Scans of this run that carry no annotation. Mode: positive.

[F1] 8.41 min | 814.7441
184.0733;62 264.2688;109 265.2717;104 615.6288;41
616.6296;130 632.6320;66 633.6359;143 634.6393;411
652.6533;97 796.6901;999

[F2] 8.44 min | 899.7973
184.0717;150 632.6328;126 714.6506;75 794.6839;321
812.7029;168 838.6611;32 839.6841;137 841.7158;999
899.7878;984

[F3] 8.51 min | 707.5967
59.0641;56 184.0732;123 407.3137;54 409.3270;88
410.3334;79 435.3481;77 436.3485;122 574.4960;159
602.5198;121 707.5938;999

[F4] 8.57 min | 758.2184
184.0746;38 281.0501;139 341.0218;71 355.0660;66
392.2935;35 415.0291;28 429.0906;74 503.1017;99
741.5119;32 758.2198;999

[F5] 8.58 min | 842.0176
184.0729;999 661.6680;245 678.6743;56 679.6755;468
782.6016;108 815.6961;33 823.7154;66 837.6723;34
838.6750;34 839.6963;47

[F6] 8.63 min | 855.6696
184.0724;94 683.5934;35 713.6388;22 714.6431;399
807.5854;67 844.6780;643 845.6839;27 855.6676;999

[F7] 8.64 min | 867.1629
146.9821;109 661.6129;261 683.5920;790 684.6030;113
807.5859;999 808.5880;229 867.1603;252

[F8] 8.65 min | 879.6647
184.0723;41 683.5979;66 709.6110;67 738.6489;775
807.5835;113 820.5988;62 833.6027;118 866.6571;999
870.6845;41 871.6874;34

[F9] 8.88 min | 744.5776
184.0703;34 191.1779;14 197.0809;67 308.2942;238
339.2899;184 603.5338;365 629.5526;100 727.5338;34
727.5692;41 744.5706;999

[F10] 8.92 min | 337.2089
59.0628;999 279.0962;169 319.2133;60 337.2130;738

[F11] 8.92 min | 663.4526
342.3215;18 383.1403;20 439.1987;45 439.2231;19
495.2609;176 551.3269;208 607.3873;287 628.5574;13
661.3645;17 663.4457;999

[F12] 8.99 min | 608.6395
240.2737;11 268.3022;244 286.3021;18 286.3166;22
340.3566;76 590.6192;259 591.5789;17 591.6038;14
608.6307;999

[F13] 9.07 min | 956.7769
184.0730;59 873.7092;331 898.7239;999 956.7758;449

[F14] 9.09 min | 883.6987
184.0727;85 711.6227;61 835.6089;119 872.7090;999
873.7097;49 883.6982;235

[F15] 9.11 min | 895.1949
146.9818;91 689.6414;260 711.6229;776 712.6285;141
835.6165;999 836.6193;283 895.1927;429

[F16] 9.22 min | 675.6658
360.3520;203 640.6276;999 658.6368;31 675.6659;116

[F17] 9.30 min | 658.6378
360.3512;140 640.6281;999 658.6418;222

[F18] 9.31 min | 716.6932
59.0628;178 184.0741;32 339.2926;114 378.2946;29
575.5179;86 575.5469;25 601.4897;33 601.5286;136
699.4911;94 716.6968;999

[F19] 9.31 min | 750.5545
88.1123;40 451.3756;16 479.4154;62 547.4708;36
577.5131;21 578.5205;78 579.5222;170 609.5201;17
707.4864;49 750.5475;999

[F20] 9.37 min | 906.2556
221.0840;15 281.0489;29 295.1042;12 341.0181;28
355.0696;84 429.0905;117 504.3534;12 847.6917;18
870.7647;12 906.2539;999

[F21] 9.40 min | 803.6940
59.0625;166 184.0735;238 339.2901;59 366.3716;69
413.2630;999 662.6138;620 688.6230;295 743.6183;155
785.6548;70 785.6911;95

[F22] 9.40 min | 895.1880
146.9807;86 577.5128;54 689.6437;245 711.6263;771
712.6315;112 835.6183;999 836.6223;245 859.7619;53
895.1934;442

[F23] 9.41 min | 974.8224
184.0737;22 264.2674;23 530.5312;19 548.5441;8
872.7127;17 873.7111;119 887.7292;72 892.6915;15
894.6940;10 974.8343;999

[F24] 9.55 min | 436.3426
71.0907;47 149.0244;603 167.0354;139 261.1419;74
279.1571;123 377.1266;226 391.2807;999 395.0978;92
419.2390;75 419.3171;76

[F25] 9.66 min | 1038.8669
313.2717;41 339.2877;42 427.3027;63 577.5152;105
594.5784;83 612.5884;240 638.6011;73 640.6229;50
1020.8786;118 1038.8702;999

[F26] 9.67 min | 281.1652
121.0285;40 122.0311;34 123.0328;41 149.0229;551
150.0265;784 151.0280;999 205.0869;35 206.0882;86
207.0923;198 281.1659;179

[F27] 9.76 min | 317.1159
79.0660;24 97.0976;7 98.9702;7 257.2579;21
317.1131;999

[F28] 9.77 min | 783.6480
184.0746;22 265.2736;15 549.4823;13 578.5209;15
599.4844;13 600.5109;34 603.5941;33 724.4929;73
765.6447;18 783.6415;999

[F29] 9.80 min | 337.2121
59.0624;999 279.0984;93 337.2106;645

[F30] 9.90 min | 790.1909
124.9996;40 184.0722;999 185.0720;200 603.5436;39
605.5351;247 605.5605;460 773.7908;44

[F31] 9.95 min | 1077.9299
630.6168;18 631.6209;44 632.6309;79 633.6354;87
650.6420;93 651.6431;196 1059.9293;590 1077.9366;999

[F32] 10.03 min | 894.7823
311.2399;116 547.4708;161 549.4869;999 573.4874;137
575.5023;150 595.4717;58 621.4873;327 623.5027;317
649.5176;61 877.7267;264

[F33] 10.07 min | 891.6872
88.1128;125 89.1165;16 549.4821;10 550.4854;10
576.5057;9 577.5081;6 603.5314;10 604.5445;6
875.7161;22 891.6816;999

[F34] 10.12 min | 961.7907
59.0630;29 873.7137;31 873.7410;43 874.6774;54
874.7229;341 876.6885;28 901.6835;582 902.6615;33
944.7796;39 961.7981;999

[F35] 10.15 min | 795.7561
496.4474;107 521.4564;518 522.4602;999 523.4707;264
524.4757;514 549.4882;288 550.4910;618 551.5077;119
552.5070;275 578.5242;114

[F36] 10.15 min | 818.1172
125.0059;57 184.0737;999 185.0769;138 521.4652;67
547.4469;52 547.4696;132 547.4956;86 589.5695;89
760.5844;61 799.8255;83

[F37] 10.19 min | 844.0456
184.0725;999 185.0706;78 573.4882;37 575.4787;147
659.5963;141 842.0031;100

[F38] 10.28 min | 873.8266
573.4879;508 574.4912;833 575.5031;597 576.5064;965
577.5192;383 578.5223;654 599.5040;554 600.5073;999
602.5223;521 856.7462;823

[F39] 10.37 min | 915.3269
59.0631;48 600.5040;12 609.8627;38 610.8711;368
611.8812;383 612.8818;253 613.8932;87 615.5345;14
617.5476;15 915.3304;999

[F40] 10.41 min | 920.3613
613.8915;200 614.8957;501 615.8977;577 616.9020;27
920.3584;999

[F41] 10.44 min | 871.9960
184.0725;999 185.0760;103 573.4904;68 574.4936;87
589.5229;78 599.5040;42 601.5133;45 687.6299;90
855.7192;60 869.8936;54

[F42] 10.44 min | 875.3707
575.5020;999 576.5061;473 577.5171;749 578.5214;373
601.5176;896 602.5229;447 603.5335;298 604.5375;175
857.7615;95 858.7629;149

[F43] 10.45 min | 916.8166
610.8694;35 611.8784;450 612.8837;999 613.8906;645
614.8937;78 916.8164;232

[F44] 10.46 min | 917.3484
611.8784;205 612.8831;946 613.8900;720 614.8943;127
917.3427;999

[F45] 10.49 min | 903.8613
578.5168;53 601.5135;130 602.5198;391 603.5269;855
604.5322;999 605.5405;354 606.5436;297 629.5389;62
630.5461;71 886.7860;329

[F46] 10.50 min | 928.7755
601.5112;274 602.5197;264 603.5278;401 604.5371;344
605.5399;344 628.5362;717 629.5417;999 630.5521;404
631.5560;479 911.7964;916

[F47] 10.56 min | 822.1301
523.4781;323 547.4645;165 548.4678;593 549.4847;999
549.5183;267 550.4971;601 551.5070;532 576.4920;157
576.5208;166 577.5253;166

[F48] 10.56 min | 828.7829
551.5004;20 552.5067;121 553.5081;394 554.5122;445
555.5117;295 687.6198;25 810.6833;36 828.7817;999

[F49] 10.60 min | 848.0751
184.0752;226 547.4755;272 548.4766;233 549.4805;317
550.4918;327 573.4817;311 574.4835;272 575.5050;999
576.4975;852 577.5383;201

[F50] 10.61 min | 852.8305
550.4871;53 551.4993;205 552.5044;482 553.5076;476
577.5173;310 578.5201;933 579.5233;999 580.5348;32
581.5380;37 835.7565;33

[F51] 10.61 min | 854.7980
552.4966;44 553.5051;108 554.5125;123 555.5179;70
577.5218;22 578.5189;92 579.5210;253 580.5266;311
581.5305;215 854.7962;999

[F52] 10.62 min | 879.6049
577.5142;230 578.5206;681 579.5245;999 580.5271;712
603.5322;83 604.5367;357 605.5397;627 606.5433;482
607.5529;37 862.7797;67

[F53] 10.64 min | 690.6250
175.1447;34 215.1864;42 369.3511;999 575.5020;329
690.6331;537

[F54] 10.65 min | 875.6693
575.5027;493 576.5046;999 577.5181;345 578.5228;337
601.5174;197 602.5201;481 603.5339;243 604.5355;313
690.6467;400 875.6683;418

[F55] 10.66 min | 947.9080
88.1129;999 89.1163;107 612.8870;47 643.5182;38
643.9360;85 644.9453;39 665.4614;32

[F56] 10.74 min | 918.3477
602.5222;90 603.5334;258 604.5357;520 613.8911;129
617.5480;445 618.5521;999 619.5583;174 620.5670;97
900.8069;82 918.3512;207

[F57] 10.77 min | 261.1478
88.1103;314 98.9718;999 99.9738;335 178.0633;223

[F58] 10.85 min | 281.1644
121.0268;43 122.0316;46 123.0346;47 149.0226;612
150.0259;880 151.0279;999 205.0856;38 206.0879;102
207.0924;156 281.1641;207

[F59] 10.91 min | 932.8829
602.5223;250 603.5259;420 604.5331;328 605.5413;398
631.5576;397 632.5688;659 633.5734;999 634.5842;303
635.5834;341 915.8251;195

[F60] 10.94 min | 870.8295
184.0728;174 573.4860;36 579.5325;23 580.5390;128
581.5403;331 582.5434;438 583.5435;303 599.5035;34
685.6187;40 870.8260;999

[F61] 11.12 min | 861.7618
184.0740;49 564.5177;93 588.5080;89 590.5162;83
604.5170;58 675.6277;65 676.6277;128 676.6516;39
760.5674;65 861.7631;999

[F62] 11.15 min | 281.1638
121.0295;37 122.0309;38 123.0330;34 149.0229;565
150.0262;782 151.0278;999 205.0829;32 206.0875;68
207.0912;171 281.1649;235

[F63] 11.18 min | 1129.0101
573.4900;76 575.4988;124 577.5219;92 601.5165;55
603.5386;28 829.7228;86 855.7466;219 857.7702;44
1111.9801;48 1129.0095;999

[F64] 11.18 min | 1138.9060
459.2501;28 502.2874;365 752.5549;262 1138.9119;999

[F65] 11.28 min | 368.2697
88.1121;999 89.1156;418 90.1184;65 102.0905;43
102.1266;33 199.9614;45 323.3105;47

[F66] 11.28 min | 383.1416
301.1393;999 383.1451;106

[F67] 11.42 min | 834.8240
184.0734;30 535.5401;375 561.5581;477 563.5730;133
589.5829;22 661.6063;24 747.4935;99 774.5402;29
817.8244;26 834.8270;999

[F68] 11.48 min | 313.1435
91.0544;643 105.0301;56 149.0220;999 205.0837;281
212.1266;40 226.9819;70 239.0707;93 269.0336;162
271.2051;117 313.1393;415

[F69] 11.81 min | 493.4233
102.1277;999 103.1309;252

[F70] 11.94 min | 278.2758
98.9760;154 121.0301;33 149.0226;999 158.0115;356
205.0858;220 218.0693;53

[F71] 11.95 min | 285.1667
88.1128;45 155.0306;161 165.0007;42 181.0130;106
225.0506;49 226.9941;205 229.1024;112 229.1143;42
268.1324;44 285.1667;999

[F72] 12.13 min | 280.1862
121.0281;47 122.0313;39 149.0228;996 150.0261;999
205.0853;64 206.0888;164

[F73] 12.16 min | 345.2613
104.9932;90 155.0310;155 181.0130;107 229.1060;110
262.9801;389 285.1677;999 309.2411;171 327.2535;102
328.0804;541 328.2010;110

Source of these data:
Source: Mus musculus
Run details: strain: C57BL/6; time: 16 weeks of age; treatment: control diet; material: sciatic nerve
Data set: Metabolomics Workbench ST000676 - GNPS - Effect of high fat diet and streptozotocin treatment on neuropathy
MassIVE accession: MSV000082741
